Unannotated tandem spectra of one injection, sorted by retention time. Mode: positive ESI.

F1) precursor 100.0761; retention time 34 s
|m/z|intensità [%]|
|---:|---:|
|54.240|9|
|60.411|9|
|82.435|9|
|94.412|9|
|98.318|6|
|100.075|100|

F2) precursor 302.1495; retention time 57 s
|m/z|intensità [%]|
|---:|---:|
|100.077|10|
|107.047|13|
|122.018|16|
|129.026|16|
|129.101|9|
|132.100|9|
|134.093|9|
|139.022|35|
|145.067|11|
|145.097|14|
|146.060|19|
|149.003|11|
|159.111|28|
|166.093|9|
|167.015|100|
|167.113|8|
|169.011|12|
|170.057|9|
|175.117|9|
|177.082|9|
|179.015|21|
|181.045|10|
|185.026|23|
|185.080|13|
|185.163|10|
|186.089|22|
|187.141|13|
|188.070|14|
|189.074|9|
|195.013|8|
|213.019|26|
|214.025|13|
|214.098|9|
|221.060|13|
|225.073|9|
|267.104|9|

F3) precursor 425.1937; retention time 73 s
|m/z|intensità [%]|
|---:|---:|
|97.031|19|
|110.072|25|
|120.079|21|
|136.077|22|
|144.078|17|
|150.090|12|
|155.079|22|
|162.054|13|
|163.043|13|
|164.107|14|
|178.085|18|
|194.114|13|
|196.094|29|
|198.109|16|
|202.128|13|
|210.087|15|
|211.145|12|
|214.107|25|
|215.110|14|
|217.039|12|
|230.136|24|
|232.116|27|
|251.138|18|
|259.089|15|
|263.134|26|
|292.118|15|
|294.194|12|
|341.147|18|
|343.113|12|
|355.187|18|
|371.158|13|
|386.098|16|
|386.187|17|
|389.169|100|
|390.172|30|
|415.177|13|

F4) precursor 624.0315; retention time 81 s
|m/z|intensità [%]|
|---:|---:|
|269.933|1|
|289.942|2|
|291.937|2|
|331.952|2|
|351.958|2|
|393.970|4|
|413.977|2|
|415.971|3|
|455.988|4|
|475.993|4|
|477.988|5|
|540.006|12|
|541.004|2|
|558.015|6|
|622.029|100|
|624.035|2|

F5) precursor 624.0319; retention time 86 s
|m/z|intensità [%]|
|---:|---:|
|287.947|1|
|289.942|1|
|331.954|2|
|351.960|2|
|393.970|4|
|395.966|1|
|413.976|3|
|415.970|2|
|455.985|3|
|475.994|2|
|477.988|6|
|540.005|15|
|541.008|3|
|558.014|5|
|622.029|100|
|624.034|2|

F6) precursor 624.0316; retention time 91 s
|m/z|intensità [%]|
|---:|---:|
|290.925|1|
|291.940|1|
|329.957|1|
|331.953|2|
|333.947|2|
|349.966|1|
|351.960|2|
|353.954|1|
|393.971|4|
|395.964|1|
|413.975|3|
|415.971|2|
|455.987|3|
|475.992|4|
|477.990|8|
|540.006|16|
|541.010|2|
|558.018|4|
|622.029|100|
|624.030|4|

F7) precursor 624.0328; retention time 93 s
|m/z|intensità [%]|
|---:|---:|
|247.933|1|
|267.940|1|
|287.945|1|
|289.941|2|
|291.937|1|
|309.948|1|
|331.954|2|
|351.957|2|
|373.962|1|
|393.969|4|
|413.977|3|
|415.973|3|
|455.985|3|
|457.977|1|
|475.992|4|
|477.988|6|
|540.006|15|
|541.005|3|
|558.014|4|
|622.029|100|
|624.034|3|

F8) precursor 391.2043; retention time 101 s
|m/z|intensità [%]|
|---:|---:|
|85.928|9|
|120.081|20|
|130.098|9|
|136.072|12|
|150.087|10|
|164.106|11|
|177.106|9|
|180.081|8|
|184.098|15|
|207.063|16|
|209.097|9|
|210.112|13|
|212.127|30|
|213.019|11|
|216.123|8|
|218.061|10|
|221.089|8|
|229.153|10|
|230.137|100|
|234.157|9|
|236.068|9|
|251.089|75|
|252.094|21|
|256.108|9|
|257.082|11|
|300.990|9|
|307.166|16|
|308.160|9|
|309.179|12|
|310.156|12|
|310.695|9|
|311.168|12|
|324.850|9|
|327.159|10|
|329.175|12|
|355.187|22|

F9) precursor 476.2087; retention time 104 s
|m/z|intensità [%]|
|---:|---:|
|97.029|7|
|106.069|6|
|107.062|7|
|112.122|6|
|128.112|7|
|133.103|7|
|153.055|6|
|156.078|10|
|165.029|6|
|171.081|9|
|175.119|6|
|186.120|6|
|187.075|12|
|192.992|10|
|193.063|8|
|195.010|100|
|196.013|8|
|197.005|17|
|221.012|9|
|221.089|6|
|236.096|12|
|239.026|8|
|255.149|6|
|268.143|6|
|275.121|6|
|282.103|10|
|292.114|6|
|308.684|7|
|325.209|7|
|343.087|6|
|363.655|6|
|379.153|9|
|400.660|6|
|435.193|6|
|456.203|6|
|476.209|15|

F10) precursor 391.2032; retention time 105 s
|m/z|intensità [%]|
|---:|---:|
|103.053|19|
|116.067|19|
|119.046|15|
|120.079|26|
|127.041|14|
|130.064|12|
|132.078|18|
|137.074|18|
|156.088|12|
|164.106|30|
|165.058|16|
|166.062|17|
|175.040|17|
|175.117|20|
|183.142|15|
|198.109|17|
|201.117|15|
|212.126|16|
|214.105|19|
|216.096|13|
|217.138|15|
|230.138|77|
|231.135|12|
|239.022|19|
|250.084|14|
|251.091|100|
|252.093|37|
|254.991|13|
|257.033|12|
|260.010|12|
|307.165|21|
|309.172|18|
|310.163|14|
|327.157|14|
|329.174|14|
|355.185|29|

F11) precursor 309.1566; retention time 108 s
|m/z|intensità [%]|
|---:|---:|
|104.109|15|
|115.088|23|
|116.035|12|
|117.108|14|
|120.081|15|
|123.043|17|
|129.026|44|
|129.099|22|
|134.094|22|
|135.045|14|
|136.072|14|
|137.060|12|
|149.065|12|
|151.038|22|
|167.070|13|
|172.003|15|
|173.049|28|
|175.087|12|
|178.048|13|
|179.069|13|
|181.049|34|
|192.036|14|
|202.997|13|
|207.069|12|
|221.011|37|
|225.075|80|
|231.063|30|
|239.024|20|
|242.055|28|
|247.060|13|
|250.143|12|
|257.032|18|
|260.068|19|
|275.091|100|
|276.097|14|
|291.130|14|

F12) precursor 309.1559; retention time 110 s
|m/z|intensità [%]|
|---:|---:|
|120.079|16|
|121.031|22|
|129.025|70|
|132.040|25|
|136.073|18|
|137.057|39|
|145.032|16|
|146.035|35|
|146.060|20|
|151.039|45|
|157.058|20|
|165.094|20|
|166.085|33|
|167.070|20|
|173.051|35|
|181.050|98|
|182.050|21|
|188.045|19|
|202.998|29|
|209.986|19|
|217.063|17|
|221.011|39|
|225.075|100|
|226.080|17|
|227.032|16|
|230.137|17|
|231.067|37|
|235.072|18|
|237.978|20|
|239.025|22|
|250.147|18|
|257.029|28|
|275.053|18|
|275.089|97|
|276.093|17|
|282.027|24|

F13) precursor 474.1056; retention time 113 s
|m/z|intensità [%]|
|---:|---:|
|116.069|5|
|123.063|6|
|128.076|5|
|139.062|4|
|141.071|6|
|144.048|4|
|149.009|6|
|159.090|4|
|162.054|9|
|165.052|5|
|169.059|6|
|169.129|5|
|170.118|4|
|184.100|4|
|195.011|100|
|196.016|14|
|230.043|6|
|236.102|5|
|264.015|6|
|265.081|6|
|265.117|7|
|265.148|5|
|267.102|7|
|269.129|5|
|277.193|5|
|279.055|5|
|282.028|6|
|294.115|4|
|308.673|4|
|319.680|4|
|379.155|10|
|379.885|4|
|403.034|9|
|428.134|5|
|429.123|4|
|453.245|4|

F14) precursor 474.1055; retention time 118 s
|m/z|intensità [%]|
|---:|---:|
|99.090|4|
|103.061|4|
|110.072|4|
|136.076|7|
|162.055|9|
|163.053|6|
|165.057|4|
|170.092|4|
|171.113|4|
|172.073|5|
|181.104|4|
|187.110|7|
|190.051|5|
|194.025|4|
|195.010|100|
|196.014|11|
|197.007|5|
|204.109|4|
|217.082|4|
|218.035|4|
|229.155|5|
|236.989|4|
|242.965|4|
|244.138|5|
|259.093|5|
|265.015|5|
|269.097|6|
|269.136|7|
|273.169|5|
|273.738|5|
|282.025|6|
|296.188|4|
|403.042|5|
|449.082|5|
|450.254|4|
|453.067|6|

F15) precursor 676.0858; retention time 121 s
|m/z|intensità [%]|
|---:|---:|
|130.107|8|
|162.054|31|
|208.059|14|
|211.004|8|
|211.124|10|
|224.174|9|
|235.995|8|
|279.992|8|
|299.168|9|
|334.144|8|
|351.045|11|
|366.005|11|
|368.718|9|
|379.037|14|
|379.660|9|
|381.051|21|
|384.474|8|
|397.047|15|
|399.060|45|
|423.027|47|
|423.689|9|
|424.034|21|
|425.038|28|
|426.054|9|
|441.044|15|
|443.057|8|
|451.021|18|
|452.013|9|
|453.049|9|
|467.037|17|
|468.037|10|
|469.032|100|
|469.090|15|
|470.039|36|
|471.034|15|
|472.029|11|

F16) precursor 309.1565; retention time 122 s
|m/z|intensità [%]|
|---:|---:|
|129.026|66|
|130.021|10|
|137.028|9|
|138.031|12|
|144.057|8|
|146.039|8|
|149.095|8|
|151.040|19|
|153.054|10|
|161.052|9|
|162.053|13|
|163.056|8|
|169.048|12|
|170.072|9|
|173.052|30|
|179.073|8|
|181.049|88|
|184.060|14|
|188.046|12|
|190.072|8|
|207.068|8|
|208.003|11|
|214.068|12|
|225.075|75|
|226.077|14|
|231.064|52|
|232.063|9|
|236.002|9|
|239.022|8|
|242.054|15|
|260.067|24|
|263.070|12|
|275.090|100|
|276.099|18|
|280.117|14|
|282.030|10|

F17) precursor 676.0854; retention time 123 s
|m/z|intensità [%]|
|---:|---:|
|134.063|7|
|162.053|17|
|190.047|14|
|208.062|8|
|231.138|8|
|236.000|7|
|355.199|7|
|364.141|6|
|379.033|13|
|380.043|8|
|381.051|15|
|397.049|18|
|398.053|9|
|399.062|19|
|399.114|6|
|399.154|7|
|411.022|7|
|422.034|7|
|423.028|33|
|424.027|10|
|425.041|9|
|441.043|7|
|442.034|8|
|446.068|6|
|449.029|7|
|450.030|7|
|451.018|26|
|452.251|6|
|467.037|11|
|469.031|100|
|469.115|9|
|470.031|24|
|471.031|6|
|472.030|7|
|491.999|7|
|558.241|6|

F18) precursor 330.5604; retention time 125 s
|m/z|intensità [%]|
|---:|---:|
|111.074|8|
|120.043|12|
|128.085|8|
|129.064|10|
|134.060|12|
|144.044|13|
|146.060|9|
|158.095|10|
|162.055|100|
|163.059|10|
|168.078|8|
|173.128|8|
|174.023|26|
|176.015|8|
|188.070|9|
|190.053|13|
|191.032|8|
|192.030|13|
|202.019|23|
|214.086|9|
|218.010|8|
|219.015|11|
|220.027|14|
|230.048|9|
|231.114|20|
|232.009|10|
|238.036|23|
|245.015|9|
|246.005|30|
|249.983|8|
|254.033|14|
|264.017|41|
|265.023|9|
|282.027|25|
|283.034|12|
|287.993|10|

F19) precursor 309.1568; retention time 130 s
|m/z|intensità [%]|
|---:|---:|
|104.106|6|
|129.026|66|
|138.031|9|
|146.036|9|
|151.039|27|
|153.053|8|
|154.053|5|
|160.047|5|
|167.068|6|
|168.048|10|
|173.051|32|
|181.049|93|
|182.052|14|
|186.069|5|
|187.075|5|
|188.046|15|
|198.030|5|
|214.062|8|
|215.033|5|
|216.039|5|
|225.075|99|
|226.079|14|
|231.065|44|
|232.068|6|
|242.055|13|
|243.061|6|
|260.068|20|
|263.070|6|
|271.094|5|
|274.047|8|
|275.052|7|
|275.091|100|
|276.094|19|
|279.071|5|
|280.121|9|
|291.064|6|

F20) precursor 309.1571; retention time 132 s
|m/z|intensità [%]|
|---:|---:|
|104.107|4|
|129.025|64|
|142.079|4|
|143.049|4|
|146.036|7|
|151.038|24|
|152.039|4|
|153.054|6|
|160.051|5|
|169.050|7|
|172.052|4|
|173.051|25|
|181.049|77|
|182.052|13|
|188.048|7|
|198.062|4|
|202.061|5|
|203.071|5|
|214.061|4|
|216.043|5|
|225.075|80|
|226.079|13|
|231.064|42|
|232.066|8|
|235.076|4|
|242.057|10|
|245.053|4|
|259.021|4|
|259.058|5|
|260.067|15|
|263.069|10|
|269.080|5|
|271.093|4|
|275.091|100|
|276.094|18|
|280.121|10|

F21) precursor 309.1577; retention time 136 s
|m/z|intensità [%]|
|---:|---:|
|104.107|4|
|115.030|3|
|129.026|56|
|132.039|3|
|142.040|3|
|146.037|6|
|151.039|25|
|153.054|10|
|160.051|5|
|164.047|3|
|168.051|3|
|169.049|5|
|170.070|4|
|173.052|22|
|181.049|82|
|182.053|9|
|188.047|11|
|202.063|3|
|203.070|4|
|216.041|3|
|225.076|70|
|226.078|10|
|231.065|27|
|232.070|5|
|242.057|10|
|247.061|3|
|259.059|6|
|260.068|23|
|263.068|5|
|274.047|5|
|275.054|4|
|275.091|100|
|276.094|15|
|277.092|3|
|280.123|9|
|291.066|3|

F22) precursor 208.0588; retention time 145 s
|m/z|intensità [%]|
|---:|---:|
|74.063|3|
|96.937|3|
|103.054|6|
|107.048|10|
|115.049|3|
|116.050|16|
|117.125|3|
|118.061|3|
|121.061|9|
|123.043|14|
|126.053|3|
|127.951|3|
|133.032|3|
|133.053|3|
|134.060|14|
|135.079|6|
|136.073|3|
|138.002|3|
|143.875|3|
|144.044|30|
|145.046|7|
|146.058|3|
|147.046|5|
|147.098|3|
|148.040|8|
|149.060|25|
|151.040|4|
|155.069|3|
|156.083|3|
|162.055|100|
|163.058|13|
|164.063|3|
|172.990|3|
|186.073|3|
|193.079|3|
|206.084|3|

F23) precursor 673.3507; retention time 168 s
|m/z|intensità [%]|
|---:|---:|
|108.045|18|
|110.076|19|
|129.100|19|
|138.061|14|
|147.040|17|
|152.067|16|
|155.042|17|
|157.106|15|
|171.145|19|
|182.095|14|
|199.105|19|
|199.188|16|
|204.099|14|
|217.116|19|
|228.105|20|
|237.139|16|
|242.074|14|
|244.129|27|
|259.096|21|
|269.090|19|
|283.146|18|
|287.097|100|
|288.177|17|
|301.156|17|
|335.145|19|
|341.144|20|
|358.167|30|
|383.116|16|
|386.167|57|
|387.171|23|
|396.098|14|
|452.180|15|
|468.208|14|
|485.238|37|
|486.236|20|
|551.761|15|

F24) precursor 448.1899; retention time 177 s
|m/z|intensità [%]|
|---:|---:|
|129.101|5|
|136.067|4|
|146.059|3|
|148.061|48|
|149.063|4|
|160.063|11|
|173.092|4|
|173.128|4|
|181.049|13|
|185.083|4|
|195.064|6|
|197.128|4|
|202.108|19|
|203.113|5|
|220.119|40|
|221.120|4|
|225.076|9|
|231.066|9|
|232.066|5|
|248.113|12|
|263.067|5|
|275.055|4|
|275.089|9|
|291.101|3|
|319.078|7|
|351.085|11|
|364.162|5|
|382.172|15|
|383.111|9|
|383.175|6|
|418.653|100|
|419.155|38|
|419.656|11|
|420.155|4|
|427.137|5|
|448.191|8|

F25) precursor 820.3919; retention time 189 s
|m/z|intensità [%]|
|---:|---:|
|127.085|15|
|129.104|16|
|155.082|17|
|211.102|13|
|226.150|15|
|228.137|21|
|254.154|21|
|268.128|26|
|317.143|42|
|325.148|14|
|371.194|13|
|372.161|15|
|382.206|12|
|396.189|13|
|396.216|14|
|414.196|100|
|415.194|23|
|424.220|32|
|456.176|13|
|479.245|13|
|493.277|15|
|495.296|69|
|496.302|32|
|497.299|24|
|521.272|17|
|525.276|14|
|535.249|13|
|573.253|15|
|576.270|12|
|583.768|12|
|584.263|26|
|648.313|12|
|681.316|27|
|682.319|21|
|691.339|21|
|802.384|16|

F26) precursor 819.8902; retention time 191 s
|m/z|intensità [%]|
|---:|---:|
|159.115|16|
|165.103|18|
|171.073|14|
|177.059|12|
|190.050|14|
|211.111|15|
|240.132|15|
|254.147|18|
|268.128|21|
|282.145|22|
|317.143|29|
|323.151|12|
|327.161|14|
|381.173|17|
|414.197|100|
|415.200|23|
|424.218|32|
|425.220|13|
|432.222|13|
|452.234|12|
|471.220|20|
|478.724|12|
|495.290|25|
|496.297|16|
|521.269|27|
|535.249|32|
|584.272|29|
|592.276|18|
|613.294|12|
|634.314|15|
|681.315|34|
|682.321|12|
|691.340|30|
|692.342|14|
|788.399|21|
|802.366|15|

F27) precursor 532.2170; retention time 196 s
|m/z|intensità [%]|
|---:|---:|
|129.101|6|
|136.074|4|
|143.034|3|
|157.099|3|
|169.063|2|
|173.127|4|
|183.111|3|
|186.087|2|
|187.143|7|
|192.073|2|
|197.125|3|
|201.123|4|
|202.080|4|
|215.138|6|
|226.118|3|
|231.064|6|
|237.090|3|
|265.086|5|
|266.090|3|
|275.090|15|
|282.087|3|
|293.083|4|
|297.110|6|
|310.082|3|
|319.079|5|
|325.108|7|
|326.107|4|
|327.085|3|
|342.109|5|
|343.109|4|
|357.132|3|
|427.144|3|
|473.143|100|
|474.147|22|
|475.145|7|
|532.219|11|

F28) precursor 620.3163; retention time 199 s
|m/z|intensità [%]|
|---:|---:|
|150.089|16|
|180.102|8|
|198.112|7|
|206.117|15|
|222.111|12|
|230.075|6|
|270.140|6|
|275.173|6|
|289.942|7|
|291.166|8|
|291.934|9|
|309.945|7|
|329.962|9|
|331.953|24|
|351.084|6|
|351.957|16|
|353.961|7|
|373.964|7|
|384.223|8|
|393.969|31|
|413.973|18|
|415.969|23|
|455.989|28|
|457.983|13|
|475.993|26|
|477.988|43|
|536.272|25|
|537.275|9|
|540.005|100|
|541.007|10|
|548.274|7|
|558.016|30|
|566.284|15|
|584.299|6|
|602.303|7|
|620.317|19|

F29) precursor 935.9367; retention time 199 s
|m/z|intensità [%]|
|---:|---:|
|126.056|31|
|159.090|34|
|159.110|39|
|160.095|17|
|168.064|18|
|175.115|26|
|186.078|16|
|187.108|57|
|201.126|19|
|204.086|100|
|205.089|17|
|243.126|18|
|246.153|44|
|251.110|16|
|260.138|45|
|288.154|74|
|289.134|16|
|289.157|22|
|347.203|52|
|348.206|16|
|357.153|25|
|375.172|17|
|446.263|20|
|447.241|21|
|456.223|26|
|457.234|15|
|486.195|29|
|486.202|18|
|529.205|19|
|672.313|16|
|719.329|24|
|759.328|17|
|769.863|17|
|853.883|19|
|862.898|29|
|863.405|28|

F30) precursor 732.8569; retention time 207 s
|m/z|intensità [%]|
|---:|---:|
|129.064|14|
|130.066|11|
|132.081|10|
|139.038|12|
|156.078|12|
|159.091|100|
|159.111|81|
|187.107|62|
|188.108|12|
|212.103|11|
|217.081|11|
|228.123|12|
|242.150|11|
|246.156|18|
|254.150|10|
|260.139|54|
|261.142|18|
|268.131|11|
|288.139|22|
|288.151|32|
|289.142|11|
|330.168|12|
|347.204|27|
|375.172|11|
|406.216|10|
|456.227|23|
|471.184|10|
|487.234|10|
|493.272|11|
|494.285|13|
|503.292|24|
|504.287|17|
|589.281|13|
|641.330|10|
|688.370|32|
|689.378|15|

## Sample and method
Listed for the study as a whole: Homo sapiens, Rattus norvegicus
MS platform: maXis
Preparation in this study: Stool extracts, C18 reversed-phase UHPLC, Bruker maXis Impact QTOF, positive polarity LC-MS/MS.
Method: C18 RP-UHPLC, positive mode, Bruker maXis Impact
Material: stool
Project: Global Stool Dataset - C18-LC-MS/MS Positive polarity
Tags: Stool
MassIVE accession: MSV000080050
